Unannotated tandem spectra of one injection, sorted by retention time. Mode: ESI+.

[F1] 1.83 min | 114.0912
58.065 13
67.054 2
69.070 10
72.937 8
74.060 2
79.054 8
96.081 5
97.065 5
98.096 6
114.091 100

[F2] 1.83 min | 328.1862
72.081 3
75.026 16
98.984 30
154.086 17
180.102 9
211.144 100
212.148 6
286.220 4

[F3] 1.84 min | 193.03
59.049 19
68.997 13
107.960 29
111.008 82
129.018 100
139.002 92
146.974 14
151.950 20
157.014 12
164.984 21

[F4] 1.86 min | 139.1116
56.965 14
68.997 8
83.049 7
84.960 4
93.070 5
98.961 16
98.984 100
116.972 7
121.101 4
139.112 8

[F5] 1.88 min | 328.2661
75.026 37
98.984 49
136.931 4
154.086 18
180.101 4
181.990 10
211.144 100
212.147 4
215.911 3
238.930 3

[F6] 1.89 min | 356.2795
118.078 17
133.064 3
133.101 4
159.081 4
161.096 100
175.112 6
176.120 31
177.091 43
249.184 91
250.189 4

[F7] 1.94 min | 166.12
73.065 6
84.960 28
95.049 3
103.054 3
120.081 100
121.084 7
124.957 3
131.049 3
149.023 3
166.123 14

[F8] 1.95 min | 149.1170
59.049 57
73.065 100
89.940 12
104.008 17
105.033 14
121.028 49
122.019 13
130.966 24
131.049 8
132.003 46

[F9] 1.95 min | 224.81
65.039 5
67.054 43
68.058 28
95.049 71
96.052 55
129.138 92
130.142 100
131.146 4
167.126 7

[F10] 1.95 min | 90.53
56.965 100
61.007 8
65.039 13
70.013 8
70.981 2
72.081 5
72.937 19
79.018 4

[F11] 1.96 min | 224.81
65.039 4
67.054 43
68.058 27
95.049 68
96.052 61
127.123 2
129.139 92
130.142 100
131.146 4
167.126 5

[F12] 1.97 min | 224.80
65.039 4
67.054 46
68.058 27
95.049 70
96.052 59
97.054 3
129.138 88
130.142 100
131.146 4
167.126 5

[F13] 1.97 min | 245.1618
60.081 6
85.028 100
86.096 4
102.013 17
120.023 10
130.966 4
170.914 5
187.096 19
196.929 12
203.922 5

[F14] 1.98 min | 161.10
56.942 15
75.026 31
84.960 100
92.052 21
97.969 16
98.961 17
99.969 26
113.964 68
118.032 37
133.065 76

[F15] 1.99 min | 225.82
67.054 41
68.058 36
69.061 8
95.049 38
96.052 65
97.054 26
99.969 9
129.138 74
130.142 100
131.146 45

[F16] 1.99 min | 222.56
65.039 3
67.054 32
95.049 61
129.138 100
166.122 4

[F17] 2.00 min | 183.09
56.942 5
69.033 7
72.937 11
97.969 34
104.107 5
113.964 100
114.965 3
127.979 6
129.054 3
141.958 46

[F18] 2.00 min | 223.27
65.039 2
67.054 36
95.049 66
96.052 4
129.139 100
130.142 7
166.123 4

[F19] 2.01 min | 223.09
65.039 3
67.054 34
95.049 60
129.138 100
130.142 3
166.122 3

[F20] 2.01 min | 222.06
65.039 3
67.054 31
95.049 60
129.138 100
166.122 5

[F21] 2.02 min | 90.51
55.055 2
56.965 100
60.958 3
61.007 9
65.039 16
70.013 9
70.980 3
72.081 13
72.937 20

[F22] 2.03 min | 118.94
58.065 4
60.987 3
72.937 5
75.026 11
77.023 6
88.004 3
91.054 100
100.112 3
102.013 11
115.964 16

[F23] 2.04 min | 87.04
56.965 100
59.049 3
61.007 4
69.033 5
70.012 6
70.065 26
71.049 3
72.937 5
79.018 5
87.044 87

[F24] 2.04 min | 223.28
65.039 3
67.054 36
95.049 63
129.139 100
130.142 3
166.122 4

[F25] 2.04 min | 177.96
75.026 7
96.961 13
113.964 14
118.032 10
128.951 13
135.926 6
141.958 8
149.023 100
150.027 16
159.946 6

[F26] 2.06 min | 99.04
56.965 100
61.007 36
70.013 44
71.049 23
72.937 27
78.999 14
79.018 20
81.070 45
88.004 16
99.044 20

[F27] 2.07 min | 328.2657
75.026 75
96.131 3
98.984 100
117.073 7
190.182 3
228.225 4
238.929 4
286.219 15

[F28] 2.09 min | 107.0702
54.072 8
56.965 17
58.999 9
73.886 9
79.054 73
79.899 9
91.054 100
105.069 23

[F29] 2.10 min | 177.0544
55.935 4
96.961 12
113.964 5
117.935 5
118.032 4
128.951 10
135.926 11
135.944 3
149.023 100
150.027 7

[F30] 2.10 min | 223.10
65.039 3
67.054 33
95.049 61
129.138 100
130.142 3
166.122 4

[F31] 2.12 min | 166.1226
59.049 10
73.065 24
84.960 100
111.020 7
120.080 10
124.956 10
142.967 10
149.024 8
149.045 6
166.122 20

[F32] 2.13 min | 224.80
65.039 3
67.054 43
68.058 25
95.049 70
96.052 58
129.138 84
130.142 100
131.146 3
150.027 3
167.126 5

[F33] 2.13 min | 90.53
56.965 100
61.007 5
65.039 29
70.012 7
72.044 4
72.081 20
72.937 19

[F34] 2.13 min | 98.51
56.965 100
61.007 33
70.013 47
71.049 32
72.937 32
77.999 17
79.018 16
79.054 17
81.070 62
88.004 14

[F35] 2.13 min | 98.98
56.965 100
61.007 35
70.013 43
71.049 24
72.937 20
78.999 13
79.018 15
79.054 16
81.070 56
88.004 21

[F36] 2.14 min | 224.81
65.038 4
67.054 42
68.058 25
95.049 70
96.052 57
97.054 3
129.139 89
130.142 100
131.146 4
167.126 6

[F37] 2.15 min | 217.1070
69.070 11
83.049 23
101.060 10
111.044 55
133.929 8
135.926 19
155.070 100
173.081 82
199.097 9
217.107 59

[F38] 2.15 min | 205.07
56.965 8
57.070 13
96.961 7
101.965 5
113.964 9
128.951 8
145.929 16
149.023 100
163.940 14
205.068 17

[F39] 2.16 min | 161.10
75.026 20
84.960 100
92.052 16
97.968 15
99.969 26
113.964 53
117.070 16
117.980 16
118.032 38
133.065 76

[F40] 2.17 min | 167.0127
73.065 12
84.960 100
105.963 10
107.085 5
111.020 8
125.987 7
126.972 6
131.930 19
149.024 10
149.045 7

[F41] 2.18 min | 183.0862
69.033 9
72.937 11
83.049 5
97.969 27
98.984 6
99.044 6
113.964 100
127.979 7
129.054 6
141.958 31

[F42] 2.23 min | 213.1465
84.960 11
95.049 3
95.085 4
125.987 3
131.930 100
136.931 4
149.941 4
154.967 12
186.158 3
213.146 10

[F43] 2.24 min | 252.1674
56.965 87
59.049 7
84.959 13
97.991 14
105.033 11
120.057 100
121.061 8
143.939 8
149.023 71
150.026 8

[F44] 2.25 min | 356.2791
118.077 21
133.101 3
155.033 11
159.081 4
161.096 100
176.119 34
177.091 48
249.185 87
250.189 4
275.056 7

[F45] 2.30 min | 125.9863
67.054 21
79.054 36
81.033 26
81.070 89
83.049 22
84.960 100
90.903 48
108.914 20
109.065 35
109.101 23

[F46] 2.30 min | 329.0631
75.026 70
91.054 22
98.984 100
100.989 4
149.023 7
246.130 4
284.715 5
317.686 4

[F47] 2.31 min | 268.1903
72.961 11
98.984 23
113.964 50
118.922 6
146.910 6
161.096 8
161.130 6
177.091 72
195.102 100
226.963 9

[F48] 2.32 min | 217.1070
69.070 13
83.049 23
101.059 11
111.044 47
111.117 9
135.926 13
155.070 100
173.081 82
199.096 7
217.107 58

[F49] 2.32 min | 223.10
65.039 3
67.054 35
95.049 62
129.138 100
130.142 3
149.023 26
166.123 4
177.054 4

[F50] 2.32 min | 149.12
59.049 49
73.065 100
89.940 9
90.903 17
104.008 11
105.033 12
121.028 39
130.966 15
131.930 35
132.003 28

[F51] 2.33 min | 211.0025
56.965 38
84.960 18
97.992 7
105.033 49
113.963 7
115.123 7
126.018 9
128.950 9
149.060 100
154.086 9

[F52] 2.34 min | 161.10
75.026 25
84.960 100
92.053 24
98.961 14
99.969 17
113.964 62
117.070 13
118.032 35
133.065 65
161.096 86

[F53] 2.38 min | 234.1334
111.044 22
121.958 12
135.044 8
155.070 35
163.004 8
173.081 49
189.021 16
193.930 11
199.097 9
217.107 100

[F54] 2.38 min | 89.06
56.965 55
61.029 100
70.065 33
72.044 60
72.081 26
89.059 29

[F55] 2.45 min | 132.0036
72.937 100
73.065 11
75.026 18
78.999 9
87.044 9
88.004 16
89.002 8
113.963 67
115.964 31
117.959 15

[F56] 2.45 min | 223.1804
65.039 4
67.054 43
95.049 73
129.138 100
130.142 4
149.023 55
150.026 4
166.123 3
177.054 5
223.180 9

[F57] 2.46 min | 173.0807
67.054 21
85.945 13
90.903 17
109.101 25
113.940 32
130.966 14
131.930 100
131.951 15
132.003 51
173.080 33

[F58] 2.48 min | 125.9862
79.054 33
81.070 86
83.049 34
84.960 100
85.945 21
89.940 24
107.086 37
109.028 19
109.065 20
109.101 28

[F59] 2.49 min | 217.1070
69.070 15
83.049 22
101.060 13
111.044 50
111.117 6
155.070 100
156.074 6
173.081 83
199.096 8
217.107 57

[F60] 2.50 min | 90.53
56.965 100
61.007 11
61.901 2
65.039 27
70.013 15
70.980 3
72.081 22
72.937 42
79.018 5
86.013 3

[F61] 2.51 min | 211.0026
56.965 22
84.959 9
89.059 6
105.033 41
113.963 10
126.018 9
128.950 17
149.060 100
154.086 9
163.039 8

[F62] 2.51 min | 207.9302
55.935 3
59.049 34
72.937 2
73.065 44
84.960 100
95.049 5
101.060 3
125.986 25
131.925 3
184.969 4

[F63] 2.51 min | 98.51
56.965 100
61.007 33
70.013 43
71.049 18
72.937 33
77.999 17
79.018 13
79.054 16
81.070 63
88.004 16

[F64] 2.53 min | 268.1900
56.942 4
72.937 9
95.086 5
98.984 27
113.964 100
131.974 5
177.091 53
186.969 11
195.101 65
226.963 6

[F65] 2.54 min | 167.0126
73.065 19
84.960 100
105.963 14
107.085 7
111.021 10
124.956 6
125.986 5
126.972 5
149.024 12
149.045 9

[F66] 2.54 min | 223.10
65.039 3
67.054 35
95.049 62
129.139 100
130.142 3
141.958 3
149.023 64
150.027 3
166.123 4
177.054 9

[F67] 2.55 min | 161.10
75.026 24
84.960 100
92.053 21
97.969 18
98.961 24
99.969 35
113.964 82
117.980 25
118.032 40
133.065 70

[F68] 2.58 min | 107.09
61.921 5
79.054 77
89.060 12
89.940 6
91.054 100
105.070 31

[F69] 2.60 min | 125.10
56.965 12
79.054 34
81.070 21
83.049 34
84.960 100
89.940 33
97.065 12
107.085 68
111.020 36
125.096 75

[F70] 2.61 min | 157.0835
56.965 16
69.070 19
74.938 27
78.997 17
93.070 14
97.065 11
106.992 17
111.968 18
115.964 100
157.084 67

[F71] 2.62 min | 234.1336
83.049 8
101.060 8
111.044 25
119.049 26
121.958 10
155.070 35
173.081 53
189.021 14
217.107 100
218.110 7

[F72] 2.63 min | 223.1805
65.039 3
67.054 40
95.049 71
129.139 100
130.142 4
141.959 4
149.023 79
150.027 6
177.055 6
223.180 9

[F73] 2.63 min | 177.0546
55.935 3
96.961 11
113.964 6
114.971 3
117.935 4
128.951 11
135.945 4
149.023 100
150.027 6
159.946 3

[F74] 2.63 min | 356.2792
118.078 22
159.080 4
160.124 4
161.096 100
162.100 4
175.111 3
176.120 32
177.091 39
249.185 78
250.188 3

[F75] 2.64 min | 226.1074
72.937 14
73.945 8
98.961 8
99.969 20
113.964 100
114.956 11
117.980 12
143.959 17
163.039 23
208.097 20

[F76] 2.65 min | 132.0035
72.937 100
73.065 12
75.026 22
87.044 10
88.004 10
89.002 7
90.948 8
113.964 67
115.964 22
117.959 13

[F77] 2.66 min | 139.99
56.965 29
83.049 22
84.960 22
93.070 21
95.085 57
98.961 100
108.961 30
116.972 34
126.973 28
139.988 22

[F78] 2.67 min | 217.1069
69.070 14
83.049 26
101.060 13
111.044 59
111.117 6
155.070 100
156.073 6
173.081 87
199.096 8
217.107 61

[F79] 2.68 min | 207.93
55.934 5
59.049 32
69.070 3
73.065 49
84.960 100
113.860 3
125.986 22
149.060 3
163.038 5

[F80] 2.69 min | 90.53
56.965 100
61.007 8
65.039 15
70.013 11
70.980 8
72.044 2
72.080 10
72.937 31
73.047 2
79.018 3

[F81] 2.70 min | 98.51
56.965 100
61.007 34
70.013 37
71.049 12
72.937 26
77.999 14
79.018 15
79.054 14
81.070 50
88.004 17

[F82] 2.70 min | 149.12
59.049 53
73.065 100
89.940 12
104.009 10
105.033 10
113.963 6
121.028 41
122.019 9
130.966 17
132.003 35

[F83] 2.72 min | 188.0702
56.965 34
84.960 34
100.957 57
101.965 100
109.101 32
113.964 59
116.951 30
119.975 61
146.060 41
173.084 60

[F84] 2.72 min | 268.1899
69.908 5
98.984 20
113.964 46
163.075 6
177.091 57
195.102 100
195.217 5

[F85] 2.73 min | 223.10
65.039 3
67.054 35
95.049 65
113.964 4
129.138 100
141.959 5
149.023 92
150.026 4
166.122 4
177.054 13

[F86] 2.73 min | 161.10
75.026 22
84.960 100
92.053 23
98.961 20
99.969 27
113.963 41
117.070 13
117.980 19
118.032 31
133.064 58

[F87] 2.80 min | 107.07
56.965 19
64.952 8
79.054 100
89.940 8
91.054 96
93.057 10
105.070 45

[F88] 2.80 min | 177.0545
55.935 3
96.961 14
113.964 8
114.971 5
117.935 6
118.031 3
128.951 14
135.945 4
149.023 100
150.026 6

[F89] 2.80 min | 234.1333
100.112 7
101.060 8
111.044 22
121.958 6
155.070 42
173.081 63
189.020 15
199.096 10
217.107 100
218.110 6

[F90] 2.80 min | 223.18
67.054 35
95.049 64
129.138 100
130.142 4
141.959 7
149.023 99
150.027 7
166.122 4
177.054 13
223.180 16

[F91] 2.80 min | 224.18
67.054 37
95.049 64
96.052 8
113.964 9
129.138 100
130.142 13
141.958 17
149.023 81
150.027 18
177.055 10

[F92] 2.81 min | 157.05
56.965 19
69.070 20
74.937 26
78.997 14
93.070 14
97.065 17
106.992 17
111.968 30
115.964 100
139.112 11

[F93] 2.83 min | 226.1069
72.937 14
73.945 11
98.961 13
99.969 42
113.964 100
114.956 13
117.979 21
143.959 33
163.039 27
208.097 23

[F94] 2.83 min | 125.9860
67.935 17
79.054 21
80.992 14
81.070 58
84.960 100
85.945 16
89.940 18
109.028 8
109.064 15
109.101 24

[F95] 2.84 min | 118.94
56.942 8
58.065 4
72.937 11
75.026 11
88.004 8
91.054 100
100.957 4
102.013 10
115.964 14
118.942 4

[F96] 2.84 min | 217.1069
69.070 11
83.049 23
101.060 10
111.044 50
111.117 5
155.070 100
156.073 7
173.081 77
199.096 7
217.107 55

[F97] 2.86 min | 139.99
56.965 32
67.054 16
81.070 24
83.049 24
95.085 51
98.961 100
108.961 26
116.972 37
126.973 31
139.988 18

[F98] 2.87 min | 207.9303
55.934 6
57.070 4
59.049 38
73.065 49
73.945 6
84.960 100
105.935 5
125.986 15
150.173 3
163.038 4

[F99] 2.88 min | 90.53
56.965 100
61.007 11
65.039 19
70.012 14
70.980 5
72.081 15
72.937 29
73.084 3
79.018 3

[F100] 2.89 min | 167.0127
59.049 5
73.065 16
84.960 100
105.963 10
111.020 7
124.956 6
125.986 5
126.972 5
149.023 8
149.044 6

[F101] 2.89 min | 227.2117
72.937 12
96.961 9
101.964 19
113.964 100
128.951 10
129.138 49
145.929 20
145.954 18
163.940 19
227.212 11

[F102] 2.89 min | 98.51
56.965 100
61.007 41
70.013 44
71.049 14
72.937 30
77.999 13
79.018 18
79.054 14
81.070 53
88.004 19

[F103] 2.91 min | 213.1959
77.039 10
84.960 30
113.940 9
115.123 100
126.972 8
131.930 8
139.002 8
141.000 9
154.967 27
213.196 23

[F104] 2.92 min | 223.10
67.054 25
95.049 50
113.964 2
129.138 79
130.142 3
141.959 4
149.023 100
150.027 6
166.122 3
177.055 14

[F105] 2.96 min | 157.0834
56.965 17
69.070 22
74.937 28
78.997 18
106.992 18
111.080 13
111.968 24
115.964 100
139.112 15
157.083 76

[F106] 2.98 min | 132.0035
72.937 100
73.065 13
75.026 19
78.999 9
87.044 10
88.004 15
90.948 9
113.964 73
115.964 34
117.959 11

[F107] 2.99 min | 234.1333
83.049 6
101.060 8
111.044 21
144.994 6
155.070 44
173.081 55
189.020 14
199.097 9
217.107 100
218.111 6

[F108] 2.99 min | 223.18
67.054 23
95.049 46
113.964 3
129.138 71
130.142 4
141.958 5
149.023 100
150.026 7
177.054 13
223.180 11

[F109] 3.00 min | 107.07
56.965 13
71.929 7
77.038 7
79.054 100
80.868 5
81.069 6
89.940 11
91.054 83
105.070 31

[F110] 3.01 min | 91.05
56.965 100
61.007 11
61.028 2
65.039 21
70.012 11
70.980 3
72.081 6
72.937 24

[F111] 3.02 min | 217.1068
69.070 15
83.049 25
89.059 5
101.060 12
111.044 53
111.117 9
155.070 100
173.081 74
199.096 8
217.106 57

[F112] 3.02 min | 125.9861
67.054 10
67.935 25
79.054 25
81.070 72
84.960 100
85.945 18
89.940 16
109.028 21
109.065 26
109.101 28

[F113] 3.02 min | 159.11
72.044 29
72.937 13
75.026 11
92.053 8
97.969 26
113.964 100
114.055 11
117.959 9
118.032 18
141.959 11

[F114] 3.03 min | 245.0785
83.908 7
84.959 7
96.961 28
107.072 7
112.956 11
114.971 12
127.978 7
128.950 26
130.966 100
191.821 7

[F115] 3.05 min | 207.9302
55.934 15
57.070 5
59.049 51
73.065 66
73.945 5
84.960 100
89.085 4
105.935 5
123.081 5
125.986 31

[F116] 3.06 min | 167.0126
73.065 13
84.960 100
105.963 11
108.961 4
111.020 8
125.986 5
126.972 4
142.967 6
149.024 9
149.045 5

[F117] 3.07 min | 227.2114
72.937 13
96.961 10
101.965 19
113.964 100
114.091 6
129.138 97
145.929 29
145.954 16
163.940 23
227.212 28

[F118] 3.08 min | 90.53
56.965 100
60.958 2
61.007 3
65.039 14
70.013 7
70.980 2
72.081 12
72.937 24
79.018 4

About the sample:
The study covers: Bacteria, Fungi
Acquired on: Q Exactive Plus
Extract: ethanol swab extract
Method: reverse phase LC-MS/MS, Q Exactive Plus
Material: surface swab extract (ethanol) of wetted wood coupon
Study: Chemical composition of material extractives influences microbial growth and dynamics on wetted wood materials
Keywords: metabolomics, built environment, wood
